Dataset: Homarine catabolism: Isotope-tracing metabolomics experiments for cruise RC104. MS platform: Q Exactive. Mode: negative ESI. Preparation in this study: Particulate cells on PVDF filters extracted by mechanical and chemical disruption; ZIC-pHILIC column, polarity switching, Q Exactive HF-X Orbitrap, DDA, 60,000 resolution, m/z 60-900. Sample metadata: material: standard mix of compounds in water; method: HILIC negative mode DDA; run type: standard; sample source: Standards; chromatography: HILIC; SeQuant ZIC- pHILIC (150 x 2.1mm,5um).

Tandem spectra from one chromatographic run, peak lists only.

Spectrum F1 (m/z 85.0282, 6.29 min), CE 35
<masses>57.034 85.028</masses>
<heights>406 10000</heights>

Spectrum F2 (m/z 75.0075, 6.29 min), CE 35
<masses>57.309 59.966 61.874 75.008</masses>
<heights>457 2456 425 10000</heights>

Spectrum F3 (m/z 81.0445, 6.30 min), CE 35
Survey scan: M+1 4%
<masses>64.018 65.013 81.045</masses>
<heights>535 1937 10000</heights>

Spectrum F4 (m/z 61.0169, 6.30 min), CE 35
<masses>60.992</masses>
<heights>10000</heights>

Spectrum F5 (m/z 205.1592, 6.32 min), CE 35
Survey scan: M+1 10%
<masses>56.995 166.054 205.159</masses>
<heights>119 235 10000</heights>

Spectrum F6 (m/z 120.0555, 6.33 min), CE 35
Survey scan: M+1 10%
<masses>65.997 79.029 88.123 97.099 103.919 120.056</masses>
<heights>378 519 324 287 475 10000</heights>

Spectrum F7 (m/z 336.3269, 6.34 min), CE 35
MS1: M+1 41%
<masses>58.029 64.935 138.969 165.818 274.881 336.328</masses>
<heights>440 175 153 196 218 10000</heights>

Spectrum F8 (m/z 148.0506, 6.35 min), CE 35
<masses>53.008 55.902 63.936 74.936 92.049 133.038 146.097</masses>
<heights>595 712 698 710 2105 10000 2650</heights>

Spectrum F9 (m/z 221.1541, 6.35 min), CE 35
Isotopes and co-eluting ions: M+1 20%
<masses>56.995 127.075 164.084 201.084 207.139 221.154</masses>
<heights>58 73 94 50 151 10000</heights>

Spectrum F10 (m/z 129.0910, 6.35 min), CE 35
<masses>65.013 74.024 109.989 129.091</masses>
<heights>1061 1440 1213 10000</heights>

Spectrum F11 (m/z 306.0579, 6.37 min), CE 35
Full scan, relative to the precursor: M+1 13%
<masses>61.987</masses>
<heights>10000</heights>

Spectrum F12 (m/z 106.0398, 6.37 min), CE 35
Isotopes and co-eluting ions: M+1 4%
<masses>59.995 64.018 65.013 79.029 106.040</masses>
<heights>137 1011 1493 69 10000</heights>

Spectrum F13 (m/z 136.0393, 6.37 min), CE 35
<masses>61.908 61.962 61.966 62.041 63.961 65.013 65.997 80.964 92.049</masses>
<heights>5481 5284 5381 5647 6715 9816 5481 5586 10000</heights>

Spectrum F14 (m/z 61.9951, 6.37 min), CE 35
<masses>60.992 61.987 61.995</masses>
<heights>60 10000 4204</heights>

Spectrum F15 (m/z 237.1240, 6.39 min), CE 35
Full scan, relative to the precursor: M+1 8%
<masses>157.012 193.134 224.016 237.124</masses>
<heights>51 565 90 10000</heights>

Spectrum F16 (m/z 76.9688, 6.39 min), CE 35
<masses>59.966 59.984 76.969</masses>
<heights>294 248 10000</heights>

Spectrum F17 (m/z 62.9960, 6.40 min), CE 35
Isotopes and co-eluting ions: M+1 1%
<masses>62.996</masses>
<heights>10000</heights>

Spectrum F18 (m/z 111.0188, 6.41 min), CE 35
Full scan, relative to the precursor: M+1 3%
<masses>62.945 71.071 73.910 111.019</masses>
<heights>79 73 91 10000</heights>

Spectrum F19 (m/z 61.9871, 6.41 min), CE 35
<masses>61.987 61.995</masses>
<heights>10000 2864</heights>

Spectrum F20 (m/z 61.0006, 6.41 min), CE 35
<masses>60.992</masses>
<heights>10000</heights>

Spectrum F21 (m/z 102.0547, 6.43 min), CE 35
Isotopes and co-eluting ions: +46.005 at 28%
<masses>61.987 73.028 84.085 102.055</masses>
<heights>981 7725 408 10000</heights>

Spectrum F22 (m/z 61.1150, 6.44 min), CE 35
<masses>60.992</masses>
<heights>10000</heights>

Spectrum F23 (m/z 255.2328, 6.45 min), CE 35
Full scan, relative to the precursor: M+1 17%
<masses>255.233</masses>
<heights>10000</heights>

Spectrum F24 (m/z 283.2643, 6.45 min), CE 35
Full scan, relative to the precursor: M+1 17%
<masses>283.042 283.264</masses>
<heights>51 10000</heights>

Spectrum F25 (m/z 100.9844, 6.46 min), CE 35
<masses>56.995 58.029 60.992 74.993 91.012</masses>
<heights>10000 3850 6755 2053 1915</heights>

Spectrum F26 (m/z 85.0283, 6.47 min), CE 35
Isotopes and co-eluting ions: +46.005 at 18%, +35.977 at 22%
<masses>76.874 85.028</masses>
<heights>500 10000</heights>

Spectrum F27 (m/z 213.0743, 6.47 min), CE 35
<masses>63.961 64.969 92.049 93.053 136.043 141.001 142.004 147.100 149.116 213.078</masses>
<heights>943 2092 271 328 263 393 472 777 1228 10000</heights>

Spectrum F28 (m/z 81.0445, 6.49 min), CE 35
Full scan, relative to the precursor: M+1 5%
<masses>64.018 65.013 81.045</masses>
<heights>543 1813 10000</heights>

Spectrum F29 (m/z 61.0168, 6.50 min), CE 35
<masses>60.992</masses>
<heights>10000</heights>

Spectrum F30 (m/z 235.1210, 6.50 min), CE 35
<masses>177.091 190.100 207.139 216.102 217.087 217.111 218.094 220.098 220.146 235.121</masses>
<heights>3281 269 323 176 344 389 1206 511 257 10000</heights>

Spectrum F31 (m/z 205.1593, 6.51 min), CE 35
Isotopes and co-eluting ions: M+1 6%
<masses>56.995 166.054 189.128 205.159</masses>
<heights>164 288 92 10000</heights>

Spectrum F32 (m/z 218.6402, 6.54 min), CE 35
<masses>62.078 135.953</masses>
<heights>9521 10000</heights>

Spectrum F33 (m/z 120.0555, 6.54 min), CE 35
<masses>61.987 79.029 103.919 120.056</masses>
<heights>403 612 327 10000</heights>

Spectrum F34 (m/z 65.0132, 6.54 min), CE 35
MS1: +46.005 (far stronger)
<masses>63.961 64.006 64.969 65.013</masses>
<heights>86 218 104 10000</heights>

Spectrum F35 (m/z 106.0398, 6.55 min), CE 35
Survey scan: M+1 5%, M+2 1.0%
<masses>59.995 64.018 65.013 92.129 106.040</masses>
<heights>201 1067 1215 87 10000</heights>

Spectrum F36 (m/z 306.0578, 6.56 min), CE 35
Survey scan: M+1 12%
<masses>61.987</masses>
<heights>10000</heights>

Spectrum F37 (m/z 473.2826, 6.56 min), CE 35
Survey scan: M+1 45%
<masses>84.899 118.989 184.064 205.159 283.865 386.380 457.252 458.258 473.283</masses>
<heights>71 72 69 782 82 75 315 79 10000</heights>

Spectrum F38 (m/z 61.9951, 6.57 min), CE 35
<masses>60.992 61.987 61.995</masses>
<heights>59 10000 3718</heights>

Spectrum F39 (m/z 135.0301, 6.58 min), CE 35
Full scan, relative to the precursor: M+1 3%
<masses>65.013 92.024 135.030</masses>
<heights>330 7822 10000</heights>

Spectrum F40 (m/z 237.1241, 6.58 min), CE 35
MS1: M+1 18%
<masses>84.098 96.014 150.127 157.012 193.134 197.005 237.124</masses>
<heights>66 53 123 739 679 207 10000</heights>

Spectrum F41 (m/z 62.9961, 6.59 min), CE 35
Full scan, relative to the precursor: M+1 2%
<masses>62.996</masses>
<heights>10000</heights>

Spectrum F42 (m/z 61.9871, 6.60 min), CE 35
<masses>60.992 61.987 61.995</masses>
<heights>63 10000 4070</heights>

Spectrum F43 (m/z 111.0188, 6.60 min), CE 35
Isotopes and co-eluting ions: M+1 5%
<masses>111.019</masses>
<heights>10000</heights>

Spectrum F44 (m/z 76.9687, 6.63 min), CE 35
<masses>59.966 59.984 76.969</masses>
<heights>280 272 10000</heights>

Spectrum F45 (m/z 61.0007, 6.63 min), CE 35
<masses>60.992</masses>
<heights>10000</heights>

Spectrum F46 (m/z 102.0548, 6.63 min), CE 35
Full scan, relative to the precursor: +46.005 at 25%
<masses>61.987 73.028 85.064 96.020 102.055</masses>
<heights>1129 6421 348 313 10000</heights>

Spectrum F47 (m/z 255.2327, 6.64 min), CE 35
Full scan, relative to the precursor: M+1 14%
<masses>157.012 255.233</masses>
<heights>67 10000</heights>

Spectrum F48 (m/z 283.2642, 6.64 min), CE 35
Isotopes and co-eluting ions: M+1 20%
<masses>219.213 283.264</masses>
<heights>87 10000</heights>

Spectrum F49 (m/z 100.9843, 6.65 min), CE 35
<masses>56.995 58.029 60.992 74.993 84.950 86.911</masses>
<heights>10000 5088 5625 4114 3824 2311</heights>

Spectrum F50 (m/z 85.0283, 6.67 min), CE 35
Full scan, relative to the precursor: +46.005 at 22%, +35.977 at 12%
<masses>52.921 55.909 57.933 57.987 60.936 85.028</masses>
<heights>408 404 438 437 438 10000</heights>

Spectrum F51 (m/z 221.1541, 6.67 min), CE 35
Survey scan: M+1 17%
<masses>124.138 127.075 136.034 164.083 207.139 221.154</masses>
<heights>67 85 124 107 155 10000</heights>

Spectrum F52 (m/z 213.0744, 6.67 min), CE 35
<masses>63.961 64.969 92.049 93.053 136.043 141.001 142.004 147.100 149.116 213.078</masses>
<heights>977 2059 280 320 272 350 431 740 1125 10000</heights>

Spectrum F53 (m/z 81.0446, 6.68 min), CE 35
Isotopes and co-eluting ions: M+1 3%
<masses>64.018 65.013 81.045</masses>
<heights>363 1671 10000</heights>

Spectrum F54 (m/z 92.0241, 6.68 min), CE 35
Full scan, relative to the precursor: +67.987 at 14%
<masses>50.002 65.013 72.004 78.998 87.886 92.024</masses>
<heights>416 7490 290 299 207 10000</heights>

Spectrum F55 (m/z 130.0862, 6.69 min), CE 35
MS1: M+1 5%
<masses>64.967 65.013 74.024 107.125 130.086</masses>
<heights>141 315 255 133 10000</heights>

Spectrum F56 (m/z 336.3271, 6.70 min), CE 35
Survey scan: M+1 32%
<masses>58.029 124.990 157.012 159.202 184.104 262.895 274.880 317.892 325.846 336.328</masses>
<heights>447 479 1075 209 222 215 322 238 237 10000</heights>

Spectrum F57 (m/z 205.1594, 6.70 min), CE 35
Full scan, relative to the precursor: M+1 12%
<masses>56.995 166.054 205.159</masses>
<heights>106 327 10000</heights>

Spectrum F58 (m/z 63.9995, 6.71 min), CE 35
<masses>57.071 60.952 61.480 62.136 63.999</masses>
<heights>244 220 239 236 10000</heights>

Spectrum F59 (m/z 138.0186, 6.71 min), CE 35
<masses>56.910 58.052 90.116 100.003 102.047 103.919 107.103 108.021 114.079 138.019</masses>
<heights>357 334 359 561 337 649 322 3975 387 10000</heights>

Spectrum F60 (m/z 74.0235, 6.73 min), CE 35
<masses>57.992 74.024</masses>
<heights>272 10000</heights>

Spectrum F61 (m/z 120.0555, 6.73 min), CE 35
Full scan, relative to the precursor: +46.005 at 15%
<masses>67.096 69.887 69.973 69.998 93.034 94.071 120.056</masses>
<heights>481 517 467 476 850 480 10000</heights>

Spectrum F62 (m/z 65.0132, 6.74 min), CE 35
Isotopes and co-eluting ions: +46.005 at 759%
<masses>57.085 65.013</masses>
<heights>67 10000</heights>

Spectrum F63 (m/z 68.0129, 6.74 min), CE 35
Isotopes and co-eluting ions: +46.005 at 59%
<masses>50.002 54.418 65.997 68.013</masses>
<heights>3708 194 376 10000</heights>

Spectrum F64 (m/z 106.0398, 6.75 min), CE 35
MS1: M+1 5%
<masses>59.995 64.018 65.013 70.909 70.926 73.987 74.007 74.022 97.130 106.040</masses>
<heights>385 1122 1338 78 102 73 82 74 82 10000</heights>

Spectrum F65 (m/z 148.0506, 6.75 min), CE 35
<masses>65.013 65.997 69.024 71.960 92.049 133.038 144.123 146.097</masses>
<heights>908 608 708 707 2274 10000 692 3532</heights>

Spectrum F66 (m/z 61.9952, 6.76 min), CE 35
<masses>60.992 61.987 61.995</masses>
<heights>58 10000 3806</heights>

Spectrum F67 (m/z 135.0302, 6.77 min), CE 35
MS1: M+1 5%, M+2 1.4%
<masses>65.013 92.024 135.030</masses>
<heights>389 8511 10000</heights>

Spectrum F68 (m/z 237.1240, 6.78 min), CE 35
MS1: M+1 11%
<masses>67.076 70.047 111.123 134.022 150.128 157.012 193.134 197.005 201.800 237.124</masses>
<heights>87 57 52 73 78 1055 693 160 52 10000</heights>

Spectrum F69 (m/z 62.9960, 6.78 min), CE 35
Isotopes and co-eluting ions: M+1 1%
<masses>62.996</masses>
<heights>10000</heights>

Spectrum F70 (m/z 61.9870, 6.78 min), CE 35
<masses>60.992 61.987 61.995</masses>
<heights>62 10000 3855</heights>

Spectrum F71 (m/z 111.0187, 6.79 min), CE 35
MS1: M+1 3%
<masses>62.935 64.002 73.935 111.019</masses>
<heights>134 134 124 10000</heights>

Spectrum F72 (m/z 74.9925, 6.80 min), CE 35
<masses>51.080 59.966 70.027 72.992 74.993</masses>
<heights>68 427 83 108 10000</heights>

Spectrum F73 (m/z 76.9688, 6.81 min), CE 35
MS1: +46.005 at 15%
<masses>59.966 59.984 76.969</masses>
<heights>265 249 10000</heights>

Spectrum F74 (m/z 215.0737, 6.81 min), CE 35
<masses>65.957 66.965 93.053 142.996 144.000 144.008 147.100 149.116 175.011 215.074</masses>
<heights>1078 2140 317 295 426 455 800 1332 1680 10000</heights>

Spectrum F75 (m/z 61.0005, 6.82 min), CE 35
<masses>60.992</masses>
<heights>10000</heights>

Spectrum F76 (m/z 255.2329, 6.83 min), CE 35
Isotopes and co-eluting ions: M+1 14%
<masses>157.013 175.010 255.233</masses>
<heights>92 83 10000</heights>

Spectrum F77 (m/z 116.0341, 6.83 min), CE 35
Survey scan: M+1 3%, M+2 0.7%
<masses>72.044 74.024 116.034</masses>
<heights>980 10000 847</heights>

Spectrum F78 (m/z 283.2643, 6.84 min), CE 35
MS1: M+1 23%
<masses>94.980 124.990 135.030 283.264</masses>
<heights>53 1010 173 10000</heights>

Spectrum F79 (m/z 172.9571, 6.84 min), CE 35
<masses>65.013 91.029 94.979 127.112 132.056 132.983 134.022 154.947 172.957</masses>
<heights>248 245 261 357 455 222 2893 10000 3726</heights>

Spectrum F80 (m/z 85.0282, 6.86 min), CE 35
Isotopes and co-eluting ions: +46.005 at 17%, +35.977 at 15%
<masses>53.382 53.866 54.246 54.294 63.697 64.560 64.810 78.470 80.228 85.028</masses>
<heights>479 514 480 491 449 523 454 496 436 10000</heights>

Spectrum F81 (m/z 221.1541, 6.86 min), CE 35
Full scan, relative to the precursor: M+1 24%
<masses>79.921 121.029 164.084 168.948 207.139 217.169 221.154</masses>
<heights>61 108 108 86 131 75 10000</heights>

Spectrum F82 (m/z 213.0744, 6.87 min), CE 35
<masses>63.961 64.969 92.049 93.053 136.043 141.001 142.004 147.100 149.116 213.078</masses>
<heights>969 2174 316 344 276 367 475 731 1196 10000</heights>

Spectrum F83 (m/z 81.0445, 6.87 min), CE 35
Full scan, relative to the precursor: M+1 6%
<masses>64.018 65.013 81.045</masses>
<heights>535 2025 10000</heights>

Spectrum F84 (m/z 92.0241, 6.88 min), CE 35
<masses>50.002 55.951 59.953 65.013 67.935 75.989 80.046 92.024</masses>
<heights>266 179 209 5352 275 355 222 10000</heights>

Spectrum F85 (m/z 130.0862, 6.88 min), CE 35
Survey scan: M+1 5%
<masses>53.942 65.013 69.998 70.054 70.063 74.024 84.081 89.014 103.029 130.086</masses>
<heights>65 230 70 61 74 151 91 63 65 10000</heights>

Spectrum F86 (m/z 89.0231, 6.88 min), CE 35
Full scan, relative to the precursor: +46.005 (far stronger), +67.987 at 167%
<masses>56.599 71.013 76.644 89.023</masses>
<heights>267 404 273 10000</heights>

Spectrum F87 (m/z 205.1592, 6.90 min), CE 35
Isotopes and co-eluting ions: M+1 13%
<masses>56.995 107.035 164.971 166.054 189.128 205.159</masses>
<heights>82 67 168 248 58 10000</heights>

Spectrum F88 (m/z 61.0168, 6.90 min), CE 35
<masses>60.992</masses>
<heights>10000</heights>

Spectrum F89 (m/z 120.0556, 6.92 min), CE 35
<masses>52.054 65.997 71.903 79.029 120.056</masses>
<heights>334 302 290 535 10000</heights>

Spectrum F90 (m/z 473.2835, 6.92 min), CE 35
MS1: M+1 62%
<masses>70.007 70.060 205.159 222.791 233.004 319.243 371.028 397.841 457.252 473.283</masses>
<heights>103 100 870 106 96 103 100 96 339 10000</heights>

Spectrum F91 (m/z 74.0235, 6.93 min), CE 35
<masses>57.992 74.024</masses>
<heights>172 10000</heights>

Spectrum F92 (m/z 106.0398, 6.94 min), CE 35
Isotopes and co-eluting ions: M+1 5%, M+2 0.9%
<masses>59.995 62.022 64.018 65.013 76.910 79.029 96.025 106.040</masses>
<heights>373 62 1284 1328 57 64 51 10000</heights>

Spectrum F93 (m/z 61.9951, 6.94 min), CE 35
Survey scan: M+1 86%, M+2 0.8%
<masses>60.992 61.987 61.995</masses>
<heights>51 10000 3657</heights>

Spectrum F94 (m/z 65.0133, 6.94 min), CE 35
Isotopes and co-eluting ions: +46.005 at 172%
<masses>51.038 65.013</masses>
<heights>69 10000</heights>

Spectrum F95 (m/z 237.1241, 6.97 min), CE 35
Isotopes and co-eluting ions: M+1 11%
<masses>83.896 84.085 102.014 134.838 150.128 157.012 193.134 197.005 214.922 237.124</masses>
<heights>64 58 64 58 90 550 657 118 735 10000</heights>

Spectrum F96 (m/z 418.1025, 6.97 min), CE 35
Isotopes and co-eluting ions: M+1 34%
<masses>79.956 94.980 124.990</masses>
<heights>396 439 10000</heights>

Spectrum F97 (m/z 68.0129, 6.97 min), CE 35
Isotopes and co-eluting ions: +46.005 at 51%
<masses>50.002 59.598 62.589 62.688 65.997 68.013</masses>
<heights>4202 146 134 144 403 10000</heights>

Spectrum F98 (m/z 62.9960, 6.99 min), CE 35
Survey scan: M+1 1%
<masses>60.992 62.996</masses>
<heights>72 10000</heights>

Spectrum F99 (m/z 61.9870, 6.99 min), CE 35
<masses>61.987 61.995</masses>
<heights>10000 3511</heights>

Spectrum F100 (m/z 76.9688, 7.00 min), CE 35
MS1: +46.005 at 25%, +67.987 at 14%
<masses>59.966 59.984 76.969</masses>
<heights>295 392 10000</heights>

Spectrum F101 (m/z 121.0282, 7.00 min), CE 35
<masses>65.013 65.997 93.033 94.040 121.028</masses>
<heights>1220 5272 10000 1151 9745</heights>

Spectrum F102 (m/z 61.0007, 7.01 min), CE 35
<masses>60.992</masses>
<heights>10000</heights>

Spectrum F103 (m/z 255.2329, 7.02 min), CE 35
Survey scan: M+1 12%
<masses>255.233</masses>
<heights>10000</heights>

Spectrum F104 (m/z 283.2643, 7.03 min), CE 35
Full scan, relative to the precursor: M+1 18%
<masses>94.980 124.990 135.030 222.210 283.264</masses>
<heights>56 1242 264 53 10000</heights>

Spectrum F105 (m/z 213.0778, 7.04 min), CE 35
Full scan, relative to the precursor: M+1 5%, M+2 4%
<masses>63.961 64.969 92.049 93.053 136.043 141.001 142.004 147.100 149.116 213.078</masses>
<heights>967 2040 294 369 265 402 469 793 1251 10000</heights>

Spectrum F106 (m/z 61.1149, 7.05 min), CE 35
<masses>60.992</masses>
<heights>10000</heights>

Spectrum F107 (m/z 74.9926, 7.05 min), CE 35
<masses>59.966 72.992 74.993</masses>
<heights>383 89 10000</heights>

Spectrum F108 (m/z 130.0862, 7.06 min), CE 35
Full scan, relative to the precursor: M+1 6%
<masses>65.013 68.046 68.081 74.041 130.086</masses>
<heights>150 56 59 63 10000</heights>

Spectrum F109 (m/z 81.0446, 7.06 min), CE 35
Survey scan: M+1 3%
<masses>64.018 65.013 81.045</masses>
<heights>497 1597 10000</heights>

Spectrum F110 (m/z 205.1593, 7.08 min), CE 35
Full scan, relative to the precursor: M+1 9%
<masses>56.995 152.971 164.971 166.054 189.128 192.964 205.160</masses>
<heights>96 110 630 256 75 154 10000</heights>

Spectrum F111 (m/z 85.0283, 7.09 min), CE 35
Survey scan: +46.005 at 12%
<masses>80.105 85.028</masses>
<heights>531 10000</heights>

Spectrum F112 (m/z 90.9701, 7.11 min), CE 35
<masses>50.002 59.013 59.966 64.018 65.881 74.990 75.961 80.097 83.943 90.970</masses>
<heights>2595 613 1056 409 307 8767 1328 313 232 10000</heights>

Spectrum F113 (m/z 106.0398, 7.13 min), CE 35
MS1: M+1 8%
<masses>59.995 64.018 65.013 79.029 106.040</masses>
<heights>342 1034 1449 70 10000</heights>

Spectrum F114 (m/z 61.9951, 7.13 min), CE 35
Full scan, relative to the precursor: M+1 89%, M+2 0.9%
<masses>60.992 61.987 61.995</masses>
<heights>54 10000 3303</heights>

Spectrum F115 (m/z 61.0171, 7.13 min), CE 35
<masses>60.992</masses>
<heights>10000</heights>

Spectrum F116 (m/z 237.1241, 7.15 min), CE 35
<masses>97.010 121.889 124.990 150.128 157.012 164.971 193.134 214.916 214.929 237.124</masses>
<heights>75 67 199 81 365 87 728 583 257 10000</heights>

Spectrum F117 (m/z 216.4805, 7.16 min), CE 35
<masses>65.957 66.965 67.956 68.964 68.969 92.049 144.008 148.104 148.112 150.119</masses>
<heights>4845 5484 3918 3029 5337 3098 10000 2953 2636 2457</heights>

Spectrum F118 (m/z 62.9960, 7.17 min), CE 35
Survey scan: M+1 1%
<masses>60.992 62.996</masses>
<heights>55 10000</heights>
